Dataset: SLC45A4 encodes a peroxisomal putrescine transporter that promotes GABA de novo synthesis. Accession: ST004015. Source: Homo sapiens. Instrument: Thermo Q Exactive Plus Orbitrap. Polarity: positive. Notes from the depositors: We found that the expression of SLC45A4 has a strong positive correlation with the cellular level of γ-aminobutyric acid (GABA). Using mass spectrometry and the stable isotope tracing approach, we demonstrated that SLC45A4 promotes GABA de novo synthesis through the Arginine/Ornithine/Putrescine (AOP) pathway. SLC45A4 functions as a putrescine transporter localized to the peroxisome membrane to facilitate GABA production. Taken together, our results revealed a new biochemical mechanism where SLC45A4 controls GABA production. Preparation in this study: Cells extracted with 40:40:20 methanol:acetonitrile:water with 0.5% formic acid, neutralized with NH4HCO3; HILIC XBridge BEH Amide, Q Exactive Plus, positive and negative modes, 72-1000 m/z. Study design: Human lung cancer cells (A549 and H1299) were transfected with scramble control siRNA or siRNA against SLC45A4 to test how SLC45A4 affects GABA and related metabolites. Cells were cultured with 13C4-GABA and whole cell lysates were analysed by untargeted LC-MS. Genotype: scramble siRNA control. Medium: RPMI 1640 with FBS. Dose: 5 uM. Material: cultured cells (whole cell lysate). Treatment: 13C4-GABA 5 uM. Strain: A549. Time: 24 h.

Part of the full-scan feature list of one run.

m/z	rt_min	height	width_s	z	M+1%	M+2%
521.927	6.73	3.9e5	6	-	-	-
518.965	6.73	9.9e5	17	-	-	-
562.929	6.73	8.7e5	9	-	-	-
603.930	6.73	5.3e5	7	-	-	-
480.926	6.74	8.7e5	8	1	9	-
738.914	6.74	3.4e5	5	-	-	-
540.947	6.74	1.1e6	16	-	-	-
414.954	6.74	4.6e5	10	-	-	-
624.929	6.74	3.1e5	8	-	-	-
128.953	6.75	2.4e7	20	-	-	-
332.951	6.75	1.3e6	10	1	8	-
458.944	6.75	7.7e5	9	-	-	-
542.927	6.75	3.4e5	8	-	-	-
426.987	6.76	1.7e6	19	-	-	-
614.953	6.76	3.3e5	9	-	-	-
533.908	6.76	3.0e5	4	-	-	-
376.941	6.76	1.4e6	9	-	-	-
398.923	6.77	8.3e5	8	-	-	-
520.944	6.77	3.8e5	8	-	-	-
250.948	6.77	4.0e6	10	1	3	2
344.984	6.77	2.6e6	20	-	-	-
247.003	6.77	1.8e6	16	-	-	-
411.009	6.77	8.7e5	19	-	-	-
337.104	6.77	3.2e5	11	-	-	-
106.972	6.78	4.8e5	14	-	-	-
365.135	6.78	4.2e5	13	-	-	-
272.956	6.78	3.7e5	9	-	-	-
436.962	6.78	3.1e5	10	-	-	-
210.956	6.78	2.0e6	11	-	-	-
316.920	6.78	8.9e5	8	-	-	-
294.938	6.78	7.7e5	9	-	-	-
460.923	6.78	3.3e5	7	-	-	-
262.981	6.79	3.5e6	16	-	-	-
329.006	6.79	1.5e6	21	-	-	-
167.169	6.79	4.6e5	7	-	-	-
378.920	6.79	3.0e5	7	-	-	-
261.109	6.79	6.4e5	15	-	-	-
144.984	6.79	3.8e5	3	-	-	-
138.034	6.80	6.0e5	2	-	-	-
302.973	6.80	3.8e5	9	-	-	-
318.899	6.80	3.3e5	6	-	-	-
274.910	6.80	3.1e5	6	-	-	-
173.078	6.81	8.9e5	16	-	-	-
467.052	6.81	6.4e5	5	1	13	-
296.918	6.81	3.5e5	7	-	-	-
166.667	6.81	1.8e6	11	-	-	-
385.049	6.81	1.2e6	5	1	12	-
234.917	6.81	9.3e5	8	-	-	-
94.071	6.81	5.2e5	2	-	-	-
409.010	6.82	5.9e5	5	-	-	-
303.046	6.83	4.1e6	5	1	7	2
327.007	6.83	1.6e6	6	1	8	-
371.144	6.83	3.1e5	2	-	-	-
154.058	6.84	1.9e6	4	1	4	-
255.092	6.84	1.7e6	6	1	7	-
383.203	6.84	1.5e6	14	1	23	4
168.946	6.84	1.1e6	9	-	-	-
337.095	6.84	8.1e5	4	1	9	-
136.048	6.84	4.2e5	4	-	-	-
139.041	6.85	2.5e7	7	-	-	-
221.044	6.85	7.0e6	7	1	6	-
305.026	6.85	4.2e5	6	-	-	-
153.991	6.85	3.5e5	8	-	-	-
216.116	6.85	3.2e5	8	-	-	-
138.034	6.85	1.3e6	7	-	-	-
284.997	6.85	4.4e5	8	-	-	-
261.036	6.86	1.7e6	6	-	-	-
217.104	6.86	5.6e5	18	-	-	-
137.028	6.86	3.7e5	7	-	-	-
328.987	6.86	3.1e5	8	-	-	-
245.005	6.86	6.2e5	7	-	-	-
220.037	6.86	3.4e5	7	-	-	-
140.044	6.87	8.1e5	7	1	15	-
179.033	6.87	7.6e5	8	-	-	-
379.032	6.87	4.8e5	11	-	-	-
93.065	6.88	7.8e5	3	-	-	-
120.070	6.88	5.1e5	9	-	-	-
361.056	6.88	3.2e5	6	-	-	-
132.077	6.88	1.8e7	8	1	5	-
115.117	6.88	6.1e5	19	-	-	-
297.029	6.89	9.1e5	17	-	-	-
97.082	6.89	3.1e5	10	-	-	-
110.027	6.89	1.3e6	9	1	3	-
281.052	6.89	4.0e5	17	1	18	16
215.027	6.89	3.3e5	14	-	-	-
239.665	6.90	5.2e5	11	-	-	-
91.441	6.90	4.2e5	8	-	-	-
94.080	6.90	7.1e5	10	-	-	-
98.087	6.90	5.0e5	9	-	-	-
114.128	6.91	8.8e5	15	1	8	-
199.049	6.91	4.4e5	15	1	11	16
90.055	6.91	3.2e5	10	-	-	-
94.071	6.92	3.2e6	10	-	-	-
203.223	6.92	1.2e6	21	-	-	-
92.059	6.92	5.2e5	9	-	-	-
95.077	6.92	6.6e7	10	1	3	-
132.066	6.92	1.6e6	13	1	7	-
93.065	6.92	9.1e5	8	-	-	-
256.053	6.92	6.6e5	15	1	8	-
331.078	6.92	3.0e5	11	-	-	-
100.112	6.93	1.1e6	23	-	-	-
91.052	6.93	3.4e5	11	-	-	-
146.165	6.93	4.2e6	20	-	-	-
187.191	6.95	3.0e5	22	-	-	-
147.168	6.96	3.5e5	19	-	-	-
168.154	6.99	1.3e6	15	-	-	-
195.624	7.02	1.1e6	14	2	24	-
154.645	7.02	3.5e5	14	2	20	-
151.083	7.02	3.3e5	9	-	-	-
195.128	7.02	4.6e6	11	1	8	-
194.122	7.03	7.5e5	11	-	-	-
199.999	7.05	4.2e5	21	-	-	-
124.024	7.05	3.8e5	21	-	-	-
98.976	7.05	3.3e5	20	-	-	-
199.001	7.06	9.7e5	22	1	7	39
72.081	7.06	9.3e5	25	1	8	-
184.045	7.06	7.5e5	22	-	-	-
165.051	7.07	5.0e6	23	1	11	14
140.002	7.07	4.0e6	21	-	-	-
200.023	7.07	2.8e6	19	-	-	-
158.012	7.07	4.4e5	31	1	6	-
181.028	7.07	1.0e7	21	1	6	-
89.108	7.07	1.8e6	24	-	-	-
241.049	7.07	1.4e6	18	1	10	-
222.054	7.07	5.4e5	18	-	-	-
225.071	7.07	5.1e5	21	1	11	-
146.092	7.08	4.2e5	10	-	-	-
162.112	7.15	3.3e6	10	1	8	-
129.066	7.24	1.1e6	10	-	-	-
406.279	7.27	7.4e5	77	1	23	-
120.066	7.30	3.9e5	21	1	5	-
361.221	7.33	5.3e5	337	-	-	-
360.180	7.34	3.6e5	329	-	-	-
79.044	7.44	2.1e6	12	-	-	-
122.081	7.44	9.0e5	27	1	4	-
90.055	7.53	7.6e6	9	1	3	-
86.061	7.75	7.6e5	2	-	-	-
89.067	7.76	5.7e5	2	-	-	-
88.070	7.76	4.1e5	2	-	-	-
147.076	7.81	3.9e6	16	-	-	-
198.065	7.81	1.2e6	21	-	-	-
329.177	7.83	6.3e5	9	-	-	-
351.159	7.84	4.0e5	11	1	11	-
91.058	7.84	1.7e6	11	-	-	-
137.081	7.84	7.4e5	15	-	-	-
152.089	7.84	4.8e5	15	-	-	-
89.076	7.84	3.1e5	13	-	-	-
104.071	7.85	1.9e7	11	1	0	1
108.084	7.85	1.1e7	11	-	-	-
153.095	7.85	9.1e6	15	-	-	-
87.045	7.85	3.3e6	12	1	5	-
86.061	7.85	2.9e6	11	-	-	-
130.050	7.85	1.1e6	16	1	7	-
169.058	7.85	9.0e5	13	1	7	-
105.074	7.85	8.7e5	11	1	11	-
175.077	7.85	2.2e6	13	-	-	-
87.064	7.85	6.5e5	14	-	-	-
84.045	7.85	3.6e5	18	-	-	-
176.083	7.86	1.4e7	13	1	6	1
135.072	7.86	3.1e6	15	-	-	-
192.057	7.86	2.9e6	13	-	-	-
90.074	7.86	2.7e6	12	1	2	-
89.067	7.86	1.3e6	6	-	-	-
88.070	7.86	1.0e6	13	-	-	-
88.061	7.86	5.6e5	15	-	-	-
158.073	7.86	5.1e5	7	1	9	-
191.051	7.86	4.6e5	13	-	-	-
158.060	7.86	4.0e5	13	-	-	-
136.078	7.86	1.3e7	15	-	-	-
107.081	7.86	6.9e5	11	-	-	-
154.102	7.87	5.9e7	15	1	6	1
107.100	7.87	1.5e6	14	-	-	-
212.155	7.87	4.6e5	15	-	-	-
378.248	7.88	8.0e5	337	-	-	-
158.073	7.89	4.8e5	7	-	-	-
146.165	7.92	8.8e5	4	-	-	-
146.117	7.96	8.1e5	12	1	9	-
110.057	8.06	6.8e5	20	-	-	-
133.061	8.19	9.4e5	23	-	-	-
258.110	8.36	5.2e5	7	1	9	-
222.005	8.49	8.1e5	39	-	-	-
262.981	8.51	4.9e5	37	-	-	-
180.978	8.54	4.5e5	41	1	5	-
188.175	8.61	5.2e5	44	-	-	-
227.033	8.81	7.3e5	6	1	9	-
192.024	8.81	5.1e5	5	-	-	-
268.010	8.81	4.0e5	6	-	-	-
333.060	8.81	5.9e5	4	1	10	-
355.042	8.81	3.4e5	4	1	11	-
148.060	8.85	2.9e7	8	1	6	1
130.050	8.85	3.2e6	8	-	-	-
84.045	8.85	1.7e6	8	1	5	-
102.055	8.85	7.2e5	8	1	5	-
493.090	8.85	4.7e5	5	1	18	-
122.081	8.89	6.9e5	150	-	-	-
144.982	8.91	9.2e5	12	-	-	-
308.090	8.91	5.5e7	7	1	11	4
330.072	8.91	8.8e6	9	1	11	4
306.075	8.91	1.6e6	7	1	11	-
346.046	8.91	1.4e6	7	1	10	11
